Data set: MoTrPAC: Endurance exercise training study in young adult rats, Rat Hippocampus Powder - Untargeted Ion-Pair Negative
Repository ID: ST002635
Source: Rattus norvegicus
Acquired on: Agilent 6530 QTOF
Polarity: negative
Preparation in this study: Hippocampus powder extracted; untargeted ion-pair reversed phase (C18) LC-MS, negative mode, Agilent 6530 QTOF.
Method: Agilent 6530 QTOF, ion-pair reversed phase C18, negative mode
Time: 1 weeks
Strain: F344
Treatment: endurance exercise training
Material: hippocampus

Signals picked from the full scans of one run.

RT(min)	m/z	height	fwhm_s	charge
7.20	820.091	2.5e3	7	-
7.20	1065.631	1.2e3	6	-
7.20	1024.120	1.2e3	6	-
7.20	778.043	1.2e3	9	-
7.20	943.625	1.2e3	5	-
7.20	1062.116	1.1e3	5	-
7.22	576.031	4.0e3	11	1
7.22	408.012	1.9e3	9	-
7.22	655.995	1.3e3	11	-
7.22	826.109	1.3e3	12	-
7.24	1015.638	4.3e3	8	2
7.24	1064.626	2.4e3	8	2
7.24	802.023	1.7e3	15	-
7.24	196.029	1.3e3	8	-
7.24	559.029	1.3e3	9	-
7.24	951.607	1.2e3	6	-
7.24	730.088	1.1e3	10	-
7.25	612.070	3.5e3	8	2
7.25	726.041	2.8e3	8	-
7.25	955.118	2.2e3	9	-
7.25	804.039	1.9e3	8	1
7.25	809.155	1.5e3	11	-
7.25	902.088	1.2e3	12	-
7.25	1040.049	1.1e3	11	-
7.25	660.013	1.1e3	13	-
7.27	726.098	3.2e3	11	-
7.27	952.138	3.1e3	6	1
7.27	674.336	1.5e3	6	-
7.27	842.073	1.4e3	9	-
7.27	1141.104	1.4e3	8	-
7.27	89.026	1.3e3	5	-
7.27	772.098	1.3e3	11	-
7.29	508.107	2.1e3	5	-
7.29	603.049	2.1e3	12	-
7.29	686.088	1.8e3	11	-
7.29	421.968	1.3e3	11	-
7.29	880.034	1.2e3	14	-
7.29	344.025	1.1e3	12	-
7.30	1023.099	2.4e3	7	-
7.30	426.030	1.8e3	13	-
7.30	960.077	1.7e3	9	-
7.30	1041.068	1.5e3	4	-
7.32	1105.108	3.0e3	6	1
7.32	404.047	2.5e3	10	-
7.32	1029.115	2.5e3	7	-
7.32	358.946	2.3e3	11	-
7.32	629.128	1.8e3	7	-
7.32	1064.067	1.8e3	8	1
7.32	966.087	1.8e3	9	1
7.32	1127.089	1.7e3	9	1
7.32	420.016	1.5e3	10	-
7.32	357.069	1.4e3	12	-
7.32	549.062	1.2e3	10	-
7.32	1108.106	1.1e3	4	-
7.34	604.056	4.6e3	8	1
7.34	61.989	3.6e3	24	-
7.34	566.106	1.8e3	7	-
7.34	966.095	1.8e3	9	1
7.34	407.022	1.7e3	10	-
7.34	234.975	1.4e3	14	-
7.34	429.004	1.3e3	8	-
7.34	956.971	1.1e3	15	1
7.35	864.085	1.7e3	4	-
7.37	667.078	2.0e3	8	-
7.37	173.009	1.9e3	11	-
7.37	927.106	1.6e3	6	-
7.37	966.006	1.5e3	7	-
7.37	508.031	1.5e3	12	-
7.37	588.089	1.5e3	7	-
7.37	502.015	1.4e3	12	-
7.37	421.971	1.3e3	8	-
7.37	660.986	1.1e3	8	-
7.37	724.009	1.1e3	7	-
7.39	504.999	2.2e3	11	-
7.39	282.957	1.4e3	11	-
7.39	387.027	1.3e3	13	-
7.39	602.996	1.2e3	8	-
7.39	516.960	1.1e3	10	-
7.40	381.009	1.9e3	18	-
7.40	119.947	1.5e3	15	-
7.40	580.987	1.2e3	10	-
7.40	474.969	1.1e3	15	-
7.40	456.997	1.1e3	14	-
7.42	422.998	2.3e3	15	-
7.42	587.002	1.6e3	9	-
7.42	498.982	1.3e3	26	-
7.44	299.007	1.4e3	11	-
7.44	346.296	1.1e3	46	-
7.45	914.100	1.3e3	10	-
7.47	572.989	1.7e3	19	-
7.47	574.045	1.6e3	6	-
7.49	552.063	2.5e3	7	-
7.49	103.004	1.7e3	4	-
7.49	197.007	1.4e3	6	-
7.50	481.011	4.6e3	8	-
7.50	600.981	2.2e3	9	-
7.50	607.000	1.7e3	7	-
7.50	281.081	1.5e3	9	-
7.50	449.007	1.4e3	8	-
7.50	578.995	1.3e3	16	-
7.50	892.120	1.1e3	10	-
7.52	229.012	4.5e3	10	-
7.52	459.031	3.7e3	8	1
7.52	465.001	2.4e3	4	-
7.52	733.014	1.8e3	5	-
7.52	524.998	1.7e3	9	-
7.52	502.995	1.6e3	11	-
7.54	350.109	2.5e3	9	-
7.54	490.997	1.9e3	5	-
7.54	580.127	1.7e3	7	-
7.54	550.113	1.5e3	5	-
7.54	1008.010	1.5e3	8	1
7.54	711.031	1.5e3	5	-
7.54	524.991	1.4e3	9	-
7.54	518.984	1.4e3	7	-
7.54	408.994	1.2e3	13	-
7.54	421.013	1.2e3	10	-
7.55	87.009	2.7e3	11	-
7.57	602.110	1.2e3	8	-
7.57	614.996	1.2e3	21	-
7.58	511.022	2.5e3	20	-
7.58	171.987	1.9e3	15	-
7.60	116.929	4.9e3	34	1
7.60	489.041	2.8e3	21	-
7.60	473.028	2.1e3	6	-
7.60	527.005	1.2e3	15	-
7.62	130.945	4.6e3	15	-
7.62	214.182	2.1e3	18	-
7.62	221.030	2.0e3	5	-
7.62	497.002	1.9e3	17	-
7.62	532.998	1.5e3	18	-
7.62	100.934	1.5e3	12	-
7.63	374.991	2.2e3	8	-
7.63	654.989	1.2e3	10	-
7.63	503.040	1.2e3	11	-
7.63	608.996	1.1e3	9	-
7.65	59.015	2.9e3	14	-
7.65	456.994	1.6e3	11	-
7.65	498.988	1.4e3	11	-
7.65	469.028	1.2e3	13	-
7.65	545.013	1.2e3	15	-
7.65	119.947	1.2e3	8	-
7.65	296.184	1.1e3	13	-
7.67	505.000	3.3e3	12	-
7.67	587.006	2.0e3	16	-
7.67	1040.038	1.5e3	40	-
7.67	299.006	1.4e3	14	-
7.67	482.992	1.2e3	12	-
7.68	463.012	2.7e3	14	-
7.68	1051.947	2.3e3	30	1
7.68	217.003	1.8e3	11	-
7.68	580.985	1.8e3	9	-
7.68	571.023	1.5e3	9	-
7.68	555.031	1.5e3	6	-
7.68	511.228	1.4e3	8	-
7.68	536.177	1.4e3	10	-
7.68	577.013	1.3e3	8	-
7.68	454.173	1.2e3	13	-
7.68	131.945	1.2e3	10	-
7.68	611.144	1.2e3	44	-
7.68	407.018	1.1e3	7	-
7.68	482.082	1.1e3	8	-
7.70	325.015	4.8e3	8	-
7.70	303.033	1.9e3	7	-
7.70	132.924	1.7e3	15	-
7.70	141.017	1.5e3	14	-
7.70	704.116	1.3e3	4	-
7.70	387.024	1.3e3	13	-
7.70	566.082	1.2e3	10	-
7.72	585.044	3.8e3	7	1
7.72	607.026	3.3e3	8	-
7.72	578.194	1.6e3	7	-
7.72	660.993	1.5e3	12	-
7.72	704.992	1.3e3	12	-
7.72	660.109	1.3e3	10	-
7.72	638.997	1.3e3	6	-
7.72	474.967	1.1e3	11	-
7.72	372.171	1.1e3	16	-
7.73	378.098	3.2e3	11	-
7.73	445.011	3.2e3	9	1
7.73	602.999	2.3e3	10	-
7.73	609.016	2.3e3	8	-
7.73	638.129	2.1e3	9	-
7.73	867.056	1.4e3	6	-
7.73	400.082	1.4e3	9	-
7.73	584.997	1.2e3	13	-
7.73	889.037	1.2e3	8	-
7.75	541.035	4.1e3	7	-
7.75	363.008	4.0e3	7	-
7.75	423.026	2.8e3	6	-
7.75	527.013	2.6e3	9	-
7.75	520.997	2.4e3	10	-
7.75	563.015	2.3e3	8	-
7.75	823.043	2.2e3	7	-
7.75	563.059	1.8e3	7	-
7.75	801.064	1.6e3	7	-
7.75	617.021	1.5e3	5	-
7.75	417.012	1.2e3	12	-
7.75	548.973	1.1e3	10	-
7.75	496.197	1.1e3	13	-
